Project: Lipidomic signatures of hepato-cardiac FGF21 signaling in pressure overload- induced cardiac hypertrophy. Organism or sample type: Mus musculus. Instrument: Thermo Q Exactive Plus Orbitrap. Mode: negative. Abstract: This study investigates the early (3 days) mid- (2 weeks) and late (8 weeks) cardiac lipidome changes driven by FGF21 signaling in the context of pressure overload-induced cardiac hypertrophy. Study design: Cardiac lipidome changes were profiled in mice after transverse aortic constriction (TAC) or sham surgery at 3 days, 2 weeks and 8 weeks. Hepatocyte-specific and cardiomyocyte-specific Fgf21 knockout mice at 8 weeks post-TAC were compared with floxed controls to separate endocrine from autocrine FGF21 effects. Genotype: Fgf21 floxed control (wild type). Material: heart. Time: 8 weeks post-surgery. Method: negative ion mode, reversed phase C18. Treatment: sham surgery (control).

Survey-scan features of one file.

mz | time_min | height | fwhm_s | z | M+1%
451.0393 | 6.90 | 8.0e4 | 33 | - | -
734.5142 | 6.90 | 7.9e4 | 11 | - | -
341.0043 | 6.90 | 7.8e4 | 22 | - | -
162.8872 | 6.90 | 6.8e4 | 16 | - | -
268.9856 | 6.90 | 6.7e4 | 18 | - | -
559.0217 | 6.90 | 6.5e4 | 10 | - | -
216.9923 | 6.90 | 6.2e4 | 8 | - | -
818.5341 | 6.92 | 1.6e5 | 13 | 1 | 50
950.5591 | 6.92 | 1.1e5 | 10 | - | -
351.0089 | 6.92 | 9.6e4 | 26 | - | -
204.9886 | 6.92 | 7.6e4 | 18 | - | -
479.0339 | 6.92 | 7.5e4 | 20 | - | -
235.1084 | 6.92 | 7.2e4 | 30 | - | -
186.8870 | 6.93 | 2.1e5 | 17 | - | -
164.8879 | 6.93 | 1.2e5 | 29 | - | -
291.0074 | 6.93 | 8.7e4 | 39 | - | -
904.5695 | 6.93 | 8.2e4 | 6 | - | -
192.9885 | 6.93 | 8.0e4 | 33 | - | -
539.0348 | 6.93 | 7.0e4 | 18 | - | -
253.1193 | 6.93 | 6.7e4 | 30 | - | -
463.0227 | 6.93 | 6.5e4 | 26 | - | -
595.0230 | 6.93 | 6.2e4 | 20 | - | -
823.5515 | 6.93 | 6.1e4 | 10 | - | -
985.5123 | 6.94 | 1.4e5 | 9 | 1 | 74
984.5128 | 6.94 | 9.4e4 | 9 | - | -
176.8865 | 6.94 | 7.9e4 | 25 | - | -
315.0081 | 6.94 | 6.3e4 | 6 | - | -
601.0310 | 6.94 | 6.2e4 | 29 | - | -
158.8918 | 6.95 | 3.2e5 | 32 | - | -
792.5572 | 6.95 | 2.2e5 | 8 | 1 | 48
776.5615 | 6.95 | 1.4e5 | 7 | 1 | 61
469.0297 | 6.95 | 8.5e4 | 25 | - | -
543.0467 | 6.95 | 6.7e4 | 23 | - | -
565.0486 | 6.97 | 7.1e4 | 22 | - | -
234.9995 | 6.97 | 6.9e4 | 30 | - | -
758.5140 | 6.97 | 6.5e4 | 12 | - | -
305.0231 | 6.98 | 6.6e4 | 29 | - | -
913.4541 | 7.00 | 3.6e5 | 11 | 1 | 58
242.9056 | 7.00 | 1.3e5 | 18 | - | -
839.6194 | 7.00 | 1.3e5 | 17 | - | -
368.9998 | 7.00 | 8.9e4 | 28 | - | -
936.4068 | 7.00 | 8.4e4 | 12 | - | -
229.0089 | 7.00 | 8.2e4 | 34 | - | -
880.4449 | 7.00 | 7.3e4 | 9 | 1 | 85
166.0861 | 7.00 | 6.6e4 | 28 | - | -
245.0040 | 7.00 | 6.3e4 | 7 | - | -
431.0162 | 7.00 | 6.3e4 | 10 | - | -
840.5765 | 7.02 | 3.7e5 | 8 | 1 | 45
178.8577 | 7.02 | 2.3e5 | 7 | - | -
912.4562 | 7.02 | 1.3e5 | 9 | - | -
174.9549 | 7.02 | 1.1e5 | 46 | - | -
355.0202 | 7.02 | 1.1e5 | 24 | - | -
219.1133 | 7.02 | 1.1e5 | 29 | - | -
832.5127 | 7.02 | 9.1e4 | 12 | - | -
242.8232 | 7.02 | 8.3e4 | 14 | - | -
561.0371 | 7.02 | 7.7e4 | 30 | - | -
219.0045 | 7.02 | 6.6e4 | 26 | - | -
212.9101 | 7.02 | 6.4e4 | 16 | - | -
743.5437 | 7.02 | 6.4e4 | 12 | - | -
939.4060 | 7.04 | 1.7e5 | 9 | 1 | 76
942.4051 | 7.04 | 1.6e5 | 9 | 1 | 46
207.8777 | 7.04 | 8.7e4 | 12 | - | -
760.5503 | 7.04 | 7.4e4 | 6 | - | -
334.8553 | 7.04 | 6.8e4 | 11 | - | -
154.9913 | 7.04 | 6.1e4 | 28 | - | -
279.1715 | 7.05 | 9.1e4 | 24 | - | -
283.0012 | 7.05 | 8.2e4 | 24 | - | -
433.0120 | 7.05 | 7.4e4 | 25 | - | -
575.0528 | 7.05 | 7.0e4 | 15 | - | -
199.8501 | 7.05 | 6.8e4 | 12 | - | -
224.9977 | 7.05 | 6.5e4 | 10 | - | -
210.8478 | 7.06 | 1.4e5 | 10 | - | -
405.0174 | 7.06 | 8.5e4 | 11 | - | -
367.0040 | 7.06 | 7.9e4 | 6 | - | -
549.0378 | 7.06 | 7.1e4 | 21 | - | -
356.9992 | 7.06 | 7.1e4 | 29 | - | -
195.0065 | 7.06 | 6.6e4 | 30 | - | -
208.8483 | 7.06 | 6.5e4 | 10 | - | -
643.0406 | 7.06 | 6.3e4 | 26 | - | -
369.0363 | 7.06 | 6.3e4 | 9 | - | -
787.5979 | 7.07 | 1.9e5 | 11 | 1 | 69
856.5992 | 7.08 | 1.0e5 | 6 | - | -
911.5661 | 7.09 | 1.3e5 | 7 | 1 | 50
176.8582 | 7.09 | 1.3e5 | 10 | - | -
793.5510 | 7.09 | 8.8e4 | 4 | - | -
429.0369 | 7.09 | 6.3e4 | 10 | - | -
315.0076 | 7.09 | 6.2e4 | 4 | - | -
701.5840 | 7.10 | 6.7e4 | 4 | - | -
214.8457 | 7.10 | 6.2e4 | 10 | - | -
731.4881 | 7.12 | 1.9e5 | 8 | 1 | 45
890.3892 | 7.12 | 6.7e4 | 4 | - | -
211.8492 | 7.12 | 6.6e4 | 11 | - | -
1462.0277 | 7.14 | 4.2e5 | 7 | - | -
814.4335 | 7.14 | 3.9e5 | 9 | - | -
736.5514 | 7.14 | 9.4e4 | 10 | - | -
844.5351 | 7.15 | 8.0e4 | 14 | - | -
892.3890 | 7.17 | 9.1e4 | 9 | - | -
445.0319 | 7.17 | 7.9e4 | 20 | - | -
289.0122 | 7.17 | 6.0e4 | 7 | - | -
1463.0315 | 7.18 | 4.2e5 | 7 | 1 | 67
815.4359 | 7.18 | 2.5e5 | 9 | - | -
776.5428 | 7.18 | 1.8e5 | 8 | - | -
745.8520 | 7.18 | 8.1e4 | 5 | - | -
621.0383 | 7.18 | 7.8e4 | 8 | - | -
760.5295 | 7.19 | 1.1e5 | 11 | - | -
279.1635 | 7.19 | 1.0e5 | 14 | - | -
627.0287 | 7.19 | 6.6e4 | 13 | - | -
894.4446 | 7.21 | 3.0e5 | 10 | - | -
814.5008 | 7.21 | 2.8e5 | 10 | 1 | 47
747.1812 | 7.21 | 1.5e5 | 9 | - | -
210.8473 | 7.21 | 1.4e5 | 8 | - | -
327.2332 | 7.21 | 1.1e5 | 11 | - | -
745.8400 | 7.21 | 9.1e4 | 7 | - | -
577.0322 | 7.21 | 8.4e4 | 25 | - | -
311.1644 | 7.21 | 7.7e4 | 11 | - | -
381.0198 | 7.21 | 7.5e4 | 16 | - | -
317.0069 | 7.21 | 7.1e4 | 32 | - | -
178.8576 | 7.22 | 2.9e5 | 9 | - | -
906.5507 | 7.22 | 1.8e5 | 8 | - | -
187.0964 | 7.22 | 1.1e5 | 11 | - | -
513.0190 | 7.22 | 9.5e4 | 21 | - | -
722.5131 | 7.22 | 9.0e4 | 6 | - | -
799.5492 | 7.22 | 8.3e4 | 8 | - | -
265.1480 | 7.23 | 2.2e5 | 40 | - | -
894.5657 | 7.25 | 1.9e5 | 13 | 1 | 54
311.1633 | 7.25 | 1.3e5 | 22 | - | -
1489.0464 | 7.26 | 9.1e4 | 5 | - | -
349.0130 | 7.26 | 8.6e4 | 8 | - | -
212.8449 | 7.28 | 8.2e4 | 16 | - | -
451.0393 | 7.28 | 8.0e4 | 13 | - | -
559.0414 | 7.28 | 7.9e4 | 14 | - | -
804.5678 | 7.28 | 7.7e4 | 5 | - | -
367.0040 | 7.28 | 7.4e4 | 16 | - | -
293.1796 | 7.28 | 7.4e4 | 25 | - | -
221.1177 | 7.28 | 6.2e4 | 9 | - | -
730.6194 | 7.31 | 1.9e5 | 25 | - | -
176.8581 | 7.31 | 1.6e5 | 7 | - | -
954.4032 | 7.31 | 1.5e5 | 6 | 1 | 62
924.4713 | 7.31 | 1.4e5 | 12 | - | -
916.4050 | 7.31 | 8.7e4 | 6 | 1 | 81
267.0098 | 7.31 | 7.1e4 | 23 | - | -
925.4532 | 7.33 | 7.4e4 | 7 | - | -
515.0152 | 7.33 | 6.6e4 | 9 | - | -
840.4491 | 7.35 | 3.6e5 | 9 | 1 | 58
158.8918 | 7.35 | 2.8e5 | 9 | - | -
291.0072 | 7.35 | 6.2e4 | 10 | - | -
210.8477 | 7.37 | 2.6e5 | 9 | - | -
201.8580 | 7.37 | 1.9e5 | 16 | - | -
179.8559 | 7.37 | 1.5e5 | 13 | - | -
214.8457 | 7.37 | 1.5e5 | 13 | - | -
200.9972 | 7.37 | 8.7e4 | 58 | - | -
353.2009 | 7.37 | 8.1e4 | 23 | - | -
212.9973 | 7.37 | 8.0e4 | 26 | - | -
413.0256 | 7.37 | 7.2e4 | 33 | - | -
667.0608 | 7.37 | 6.5e4 | 11 | - | -
743.5952 | 7.37 | 6.4e4 | 7 | - | -
587.0355 | 7.37 | 6.3e4 | 17 | - | -
870.4607 | 7.38 | 4.1e5 | 6 | 1 | 43
178.8576 | 7.38 | 3.3e5 | 9 | - | -
840.5171 | 7.38 | 2.4e5 | 9 | - | -
340.2037 | 7.38 | 1.1e5 | 49 | - | -
208.8483 | 7.38 | 1.1e5 | 17 | - | -
643.0408 | 7.38 | 8.2e4 | 28 | - | -
850.5873 | 7.38 | 7.7e4 | 9 | - | -
433.0118 | 7.38 | 7.7e4 | 9 | - | -
719.0357 | 7.38 | 6.6e4 | 6 | - | -
495.0286 | 7.38 | 6.6e4 | 26 | - | -
489.0379 | 7.38 | 6.4e4 | 6 | - | -
729.0572 | 7.38 | 6.3e4 | 9 | - | -
725.6422 | 7.39 | 3.0e5 | 37 | 1 | 45
920.4604 | 7.39 | 2.5e5 | 11 | - | -
209.8490 | 7.39 | 2.0e5 | 15 | - | -
856.5990 | 7.39 | 1.9e5 | 11 | - | -
309.1745 | 7.39 | 8.5e4 | 35 | - | -
250.9947 | 7.39 | 8.5e4 | 21 | - | -
327.1806 | 7.39 | 7.9e4 | 22 | - | -
675.0472 | 7.39 | 7.2e4 | 26 | - | -
299.0161 | 7.39 | 6.7e4 | 12 | - | -
226.9942 | 7.39 | 6.4e4 | 24 | - | -
176.0706 | 7.39 | 6.4e4 | 21 | - | -
212.8485 | 7.40 | 3.8e5 | 12 | - | -
182.8605 | 7.40 | 2.8e5 | 15 | - | -
206.8499 | 7.40 | 2.4e5 | 15 | - | -
258.9007 | 7.40 | 2.0e5 | 19 | - | -
182.8555 | 7.40 | 2.0e5 | 18 | - | -
816.5564 | 7.40 | 8.5e4 | 6 | 1 | 64
201.8791 | 7.40 | 7.9e4 | 21 | - | -
377.0250 | 7.40 | 7.5e4 | 10 | - | -
601.0305 | 7.40 | 6.8e4 | 14 | - | -
209.8798 | 7.40 | 6.3e4 | 13 | - | -
268.9856 | 7.40 | 6.1e4 | 22 | - | -
216.8477 | 7.40 | 6.0e4 | 11 | - | -
177.8588 | 7.42 | 3.8e5 | 14 | - | -
836.5466 | 7.42 | 3.2e5 | 14 | 1 | 53
176.8583 | 7.42 | 2.0e5 | 7 | - | -
211.8492 | 7.42 | 1.4e5 | 8 | - | -
204.8781 | 7.42 | 1.1e5 | 7 | - | -
841.5199 | 7.42 | 1.1e5 | 10 | - | -
198.8635 | 7.42 | 1.0e5 | 25 | - | -
161.9124 | 7.42 | 1.0e5 | 31 | - | -
